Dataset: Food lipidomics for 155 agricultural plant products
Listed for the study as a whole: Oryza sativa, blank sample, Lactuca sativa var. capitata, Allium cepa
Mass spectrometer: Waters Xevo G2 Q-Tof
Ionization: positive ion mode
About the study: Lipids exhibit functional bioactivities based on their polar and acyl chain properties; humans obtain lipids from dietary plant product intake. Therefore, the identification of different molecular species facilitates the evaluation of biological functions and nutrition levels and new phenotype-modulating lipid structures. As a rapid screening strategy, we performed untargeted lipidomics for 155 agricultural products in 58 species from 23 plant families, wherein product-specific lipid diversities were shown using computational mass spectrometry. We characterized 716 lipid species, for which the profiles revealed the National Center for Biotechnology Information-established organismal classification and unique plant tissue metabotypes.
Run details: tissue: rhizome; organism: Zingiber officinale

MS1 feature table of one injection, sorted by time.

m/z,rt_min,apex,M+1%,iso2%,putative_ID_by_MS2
275.165,2.60,2.3e3,-,-,
412.294,2.60,2.2e3,-,-,
495.346,2.64,2.3e4,35,-,
416.315,2.65,6.1e3,-,-,
532.401,2.65,4.3e3,-,-,
443.306,2.65,2.1e3,-,-,
277.180,2.68,1.8e4,-,-,
384.289,2.68,6.9e3,-,-,
626.441,2.70,1.8e4,-,-,
411.288,2.70,7.5e3,-,-,
285.223,2.70,7.1e3,-,-,
636.459,2.70,5.4e3,-,-,
628.454,2.70,2.7e3,34,-,
655.471,2.70,2.5e3,-,-,
580.401,2.70,2.3e3,-,-,
375.252,2.72,6.9e4,27,5,
285.219,2.72,5.1e3,-,-,
291.196,2.72,4.5e3,-,-,
541.398,2.72,3.8e3,-,-,
619.406,2.72,2.7e3,58,-,
501.355,2.74,5.2e3,-,-,
483.346,2.76,7.9e4,36,7,
431.315,2.76,8.5e3,-,-,
261.186,2.76,4.3e3,-,-,
331.228,2.76,3.2e3,-,-,
542.400,2.76,3.1e3,-,-,
135.117,2.76,3.0e3,-,-,
684.483,2.76,2.2e3,-,-,
493.331,2.77,6.3e3,34,-,
590.387,2.77,3.0e3,-,-,
349.238,2.77,2.2e3,-,-,
284.294,2.80,1.9e4,17,-,
432.292,2.80,2.5e3,-,-,
441.393,2.81,5.8e3,27,-,
481.332,2.81,4.1e3,-,-,
347.224,2.81,3.4e3,-,-,
592.397,2.83,9.4e3,-,-,
401.270,2.83,3.4e3,-,-,
497.358,2.83,2.1e3,-,-,
455.312,2.84,1.1e4,28,12,
301.215,2.87,2.4e4,20,-,
333.241,2.87,1.4e4,17,-,C21H33O3+
273.221,2.87,1.2e4,19,-,
305.211,2.87,1.1e4,18,-,
651.458,2.87,9.9e3,40,15,
303.231,2.87,9.0e3,-,-,
623.427,2.87,7.9e3,-,-,
319.225,2.87,5.9e3,20,-,
509.359,2.87,4.5e3,45,-,
361.273,2.87,3.7e3,-,-,
207.174,2.87,3.4e3,-,-,
727.519,2.87,2.1e3,65,-,
384.288,2.89,7.6e3,27,-,
283.205,2.89,5.3e3,28,-,
387.289,2.89,3.2e3,34,-,
700.505,2.89,2.2e3,-,-,
459.342,2.92,5.7e3,27,-,
427.282,2.93,5.2e4,30,-,
600.427,2.93,3.0e3,-,-,
601.422,2.94,2.4e3,43,-,
291.159,2.94,2.3e3,-,-,
485.359,2.95,5.7e3,39,7,
654.471,2.96,2.4e3,-,-,
527.361,2.99,2.3e3,-,-,
387.287,3.00,3.3e3,40,-,
481.329,3.01,2.2e3,-,-,
275.201,3.02,5.1e3,18,-,
523.376,3.02,4.8e3,39,-,
445.328,3.02,9.2e3,40,6,
275.199,3.02,3.9e3,27,-,
293.211,3.02,2.0e3,-,-,
305.211,3.03,3.4e3,21,-,
656.481,3.04,3.1e3,-,-,
523.371,3.04,2.9e3,-,-,
300.231,3.04,2.8e3,-,-,
398.303,3.06,7.0e3,32,-,
271.243,3.06,2.0e3,25,-,
387.291,3.06,3.3e3,-,-,
654.471,3.07,3.0e3,-,-,
601.432,3.07,2.9e3,-,-,
277.179,3.09,2.6e4,19,-,
285.221,3.09,1.7e4,21,-,
177.091,3.09,1.0e4,11,-,
579.402,3.09,9.5e3,53,-,
470.303,3.09,4.4e3,-,-,
400.281,3.09,2.8e3,-,-,
619.395,3.09,2.8e3,42,-,
267.210,3.09,2.6e3,-,-,
384.289,3.11,3.8e3,-,-,
391.283,3.13,3.4e4,24,2,
149.024,3.13,1.2e4,9,-,
511.377,3.13,1.0e4,36,8,
167.035,3.13,5.7e3,-,-,
618.448,3.13,3.0e3,37,-,
209.082,3.13,2.5e3,-,-,
403.283,3.15,1.2e4,24,-,
495.346,3.17,7.4e3,39,-,
520.320,3.18,7.6e3,38,-,
493.329,3.18,5.4e3,24,-,
371.312,3.18,3.8e3,-,-,
620.432,3.18,2.7e3,-,-,
414.301,3.19,2.4e3,44,-,
429.299,3.20,4.3e3,-,-,
400.285,3.21,2.2e3,-,-,
301.216,3.22,2.3e4,21,-,
333.241,3.22,2.2e4,26,-,
651.459,3.22,1.7e4,47,12,
273.221,3.22,1.1e4,25,-,
283.205,3.22,6.0e3,17,-,
361.273,3.22,6.0e3,-,-,
398.305,3.22,4.2e3,26,-,
319.227,3.22,4.0e3,17,-,
691.450,3.22,3.8e3,43,-,
728.541,3.22,2.2e3,22,-,
483.345,3.25,3.2e4,37,-,
383.366,3.27,1.1e4,26,-,
429.370,3.27,3.3e3,-,-,
487.377,3.27,3.1e3,32,-,
460.378,3.28,4.4e3,32,-,
481.331,3.29,9.2e3,38,-,
395.365,3.29,5.1e3,-,-,
620.465,3.29,2.8e3,-,-,
600.439,3.30,5.3e3,50,-,
592.456,3.30,4.2e3,45,10,
205.195,3.31,2.6e3,12,-,
601.436,3.33,3.2e3,-,-,
486.397,3.33,2.1e3,-,-,
338.341,3.34,2.6e4,25,5,
563.409,3.34,1.3e4,36,9,
635.468,3.34,2.5e3,-,-,
551.408,3.35,9.7e3,36,12,
333.242,3.35,5.1e3,20,-,
594.472,3.39,3.0e4,40,8,C35H64NO6+
397.382,3.40,4.9e4,32,5,
1170.917,3.40,3.0e3,64,-,
305.210,3.40,3.0e3,24,-,
177.091,3.40,2.1e3,-,-,
285.221,3.42,4.0e3,20,-,
303.232,3.43,3.0e3,24,-,
539.409,3.46,2.4e3,-,-,
740.521,3.48,2.1e4,48,12,
337.275,3.48,4.0e3,21,-,
640.491,3.50,6.0e3,35,23,
648.462,3.51,6.0e3,52,-,
613.484,3.51,3.1e3,40,-,
959.570,3.51,2.9e3,50,-,
954.613,3.53,6.2e4,59,-,
850.544,3.53,1.6e4,55,16,
833.517,3.53,1.6e4,66,-,
573.486,3.53,1.5e4,-,-,
702.504,3.53,3.0e3,39,25,
876.558,3.58,4.0e3,-,-,
859.533,3.58,3.2e3,64,25,
569.408,3.61,3.3e4,36,-,
568.404,3.61,1.2e4,-,-,
511.378,3.61,4.0e3,-,-,
778.538,3.63,1.6e4,52,15,PC 36:6; C44H76NO8P [M+H]+
762.529,3.64,3.1e3,48,22,
745.506,3.64,2.5e3,38,-,
602.456,3.65,2.4e3,-,-,
726.506,3.68,1.3e4,-,-,PC 32:4; C40H72NO8P [M+H]+
709.478,3.68,3.1e3,29,-,
597.487,3.68,3.0e3,-,-,
584.456,3.68,2.0e3,-,-,
598.494,3.68,2.0e3,-,-,
835.534,3.71,8.5e4,48,17,C43H79O13P [M+H]+
852.561,3.71,8.0e4,51,-,PI 34:2; C43H79O13P [M+NH4]+
575.503,3.71,7.3e4,39,8,
956.632,3.71,5.4e4,-,-,
754.539,3.71,4.1e3,59,-,
582.428,3.71,3.6e3,48,-,
601.437,3.71,2.2e3,-,-,
333.241,3.74,7.2e3,-,-,
429.373,3.74,2.3e3,-,-,
792.561,3.78,2.6e5,52,16,
613.482,3.78,4.3e4,46,-,
972.692,3.78,6.3e3,62,-,
335.258,3.78,3.3e3,-,-,
780.553,3.80,3.0e5,51,-,C44H78NO8P [M+H]+
427.378,3.80,4.2e3,-,-,
730.535,3.83,3.4e4,42,-,PC 32:2; C40H76NO8P [M+H]+
742.538,3.83,1.6e4,51,-,C41H77NO8P+
764.543,3.83,1.4e4,45,-,PG 34:2; C40H75O10P [M+NH4]+
702.505,3.83,1.1e4,41,-,
747.516,3.83,8.3e3,54,-,
573.485,3.83,4.5e3,-,-,
932.630,3.87,1.0e5,-,-,
728.520,3.87,4.2e4,43,-,PC 32:3; C40H74NO8P [M+H]+
599.502,3.87,1.0e4,57,13,
711.496,3.87,9.0e3,57,-,
810.570,3.87,7.7e3,-,-,
769.550,3.87,6.6e3,57,-,
768.552,3.87,6.4e3,-,-,
1493.051,3.87,2.9e3,-,-,
592.499,3.87,2.7e3,-,-,
958.644,3.91,8.2e4,-,-,
854.575,3.91,1.3e4,-,-,
600.442,3.91,6.1e3,58,-,
578.525,3.91,5.7e3,-,-,
723.515,3.94,6.5e3,-,-,
